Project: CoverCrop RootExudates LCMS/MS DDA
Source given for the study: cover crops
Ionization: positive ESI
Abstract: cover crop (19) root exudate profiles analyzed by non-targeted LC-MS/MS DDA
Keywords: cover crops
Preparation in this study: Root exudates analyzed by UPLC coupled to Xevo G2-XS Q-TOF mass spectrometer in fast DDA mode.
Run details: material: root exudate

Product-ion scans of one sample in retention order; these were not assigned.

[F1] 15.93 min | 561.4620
550.850:463 521.445:999 521.405:463 520.560:706 435.253:536 351.135:438 346.088:438 311.085:487 295.189:585 248.085:438

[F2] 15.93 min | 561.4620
507.459:821 419.245:678 409.177:821 382.133:785 376.302:750 374.349:642 365.010:999 303.237:785 283.192:678

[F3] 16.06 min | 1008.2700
994.868:749 936.624:785 763.717:999 704.852:856 704.193:821 601.451:678 564.083:963 259.130:642 245.076:642 175.132:642

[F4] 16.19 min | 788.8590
788.865:999 784.441:139 769.849:54 670.317:52 596.792:63 577.376:82 449.835:82 431.296:63 177.113:60 113.136:57

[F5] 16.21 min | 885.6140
885.627:999 850.736:491 804.963:410 714.178:389 677.443:635 670.962:574 517.419:430 390.247:389 313.006:491 234.137:369

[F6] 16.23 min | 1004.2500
1004.242:999 867.138:44 846.803:83 825.490:55 801.284:140 658.551:61 513.231:44 455.114:44 432.102:66 298.253:44

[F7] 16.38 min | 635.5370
608.387:656 595.554:625 552.972:562 532.923:593 511.004:625 433.187:781 360.108:999 291.229:593

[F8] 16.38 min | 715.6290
715.628:999 671.615:80 648.977:118 632.961:73 531.477:101 395.275:69 376.333:101 376.321:209 267.194:163 257.064:132

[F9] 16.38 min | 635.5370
635.539:999 616.805:606 609.408:205 607.387:376 589.572:188 563.275:230 424.770:196 261.920:230 151.105:205 81.032:196

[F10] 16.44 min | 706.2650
665.359:511 663.447:488 539.430:418 510.211:535 433.950:441 386.052:511 354.134:418 243.950:999 193.081:441 117.092:418

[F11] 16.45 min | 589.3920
589.389:999 549.472:228 447.008:274 295.050:228 293.051:228 273.149:286 259.038:286 230.092:217 151.069:240 123.949:240

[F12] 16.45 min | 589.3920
533.263:322 510.893:830 372.226:390 369.961:322 369.173:999 339.170:339 305.062:322 146.997:356 135.009:373
